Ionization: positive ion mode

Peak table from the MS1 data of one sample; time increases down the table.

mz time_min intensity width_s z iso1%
170.097 15.93 1.2e1 7 - -
456.470 15.93 9.1e0 4 - -
598.668 15.93 9.0e0 5 - -
341.906 15.93 7.1e0 5 - -
603.578 15.94 2.4e1 6 - -
605.575 15.94 2.4e1 5 - -
691.690 15.94 1.4e1 7 - -
712.663 15.94 1.1e1 5 - -
598.458 15.94 1.0e1 7 - -
528.575 15.94 8.7e0 5 - -
186.986 15.95 2.3e1 4 - -
145.958 15.95 2.3e1 7 - -
617.594 15.95 1.9e1 9 - -
623.618 15.95 1.9e1 6 - -
565.565 15.95 1.8e1 4 - -
149.024 15.95 9.1e0 4 - -
634.629 15.96 3.4e1 7 - -
565.553 15.96 2.5e1 8 - -
664.670 15.96 2.4e1 4 - -
615.566 15.96 2.1e1 3 - -
588.555 15.97 3.1e1 4 - -
526.537 15.97 2.9e1 6 - -
628.568 15.97 2.1e1 6 - -
674.656 15.97 2.1e1 6 - -
595.592 15.97 2.0e1 4 - -
113.516 15.97 7.1e0 7 - -
631.599 15.97 2.1e1 4 - -
678.691 15.97 1.9e1 4 - -
525.523 15.97 1.8e1 4 - -
413.266 15.97 1.6e1 4 - -
625.640 15.97 1.6e1 5 - -
521.486 15.97 1.5e1 5 - -
718.718 15.97 1.2e1 5 - -
576.564 15.98 3.5e1 6 - -
553.550 15.98 3.2e1 4 - -
650.665 15.98 3.1e1 14 - -
140.966 15.98 1.7e1 5 - -
482.475 15.98 1.4e1 4 - -
286.897 15.98 9.1e0 4 - -
717.713 15.98 8.4e0 6 - -
554.565 15.99 2.9e1 5 - -
506.480 15.99 1.1e1 4 - -
576.552 16.00 3.5e1 8 - -
534.503 16.00 2.4e1 14 - -
245.887 16.00 2.2e1 5 - -
494.477 16.00 1.7e1 5 - -
669.618 16.00 1.3e1 3 - -
141.000 16.01 3.5e1 4 - -
666.673 16.01 2.3e1 4 - -
522.499 16.01 2.0e1 5 - -
684.655 16.01 1.6e1 4 - -
518.481 16.01 1.3e1 7 - -
245.891 16.02 2.0e1 4 - -
560.533 16.02 2.0e1 4 - -
605.591 16.02 1.9e1 4 - -
675.673 16.02 1.2e1 3 - -
114.015 16.02 1.1e1 6 - -
577.558 16.02 2.3e1 3 - -
609.619 16.02 2.1e1 2 - -
520.501 16.02 1.8e1 9 - -
661.663 16.02 1.5e1 4 - -
659.628 16.02 1.4e1 5 - -
250.189 16.02 1.1e1 6 - -
602.564 16.03 3.6e1 7 - -
509.492 16.03 1.6e1 5 - -
115.964 16.03 1.2e1 6 - -
109.520 16.03 5.1e0 6 - -
453.784 16.04 1.4e1 6 - -
157.087 16.04 1.2e1 8 - -
706.719 16.04 1.0e1 5 - -
525.514 16.04 1.0e1 4 - -
562.528 16.05 3.4e1 3 - -
630.602 16.05 3.3e1 5 - -
284.293 16.05 1.7e1 3 - -
569.595 16.05 1.5e1 4 - -
701.631 16.05 8.1e0 4 - -
521.501 16.05 7.1e0 4 - -
540.554 16.06 3.0e1 3 - -
443.337 16.06 1.5e1 7 - -
691.678 16.06 1.3e1 4 - -
506.468 16.06 1.2e1 3 - -
643.575 16.06 1.2e1 6 - -
531.398 16.06 9.1e0 8 - -
544.489 16.06 7.1e0 4 - -
478.422 16.06 7.1e0 6 - -
638.645 16.07 2.6e1 8 - -
597.611 16.07 1.7e1 6 - -
190.907 16.07 7.1e0 8 - -
618.594 16.08 3.4e1 5 - -
634.619 16.08 2.9e1 4 - -
413.273 16.08 1.9e1 4 - -
716.703 16.08 1.1e1 5 - -
136.028 16.08 1.0e1 8 - -
112.091 16.08 9.1e0 3 - -
674.664 16.08 2.6e1 6 - -
497.475 16.08 1.0e1 5 - -
149.023 16.08 9.1e0 3 - -
648.631 16.09 3.4e1 3 - -
664.671 16.09 2.3e1 5 - -
603.534 16.09 1.8e1 5 - -
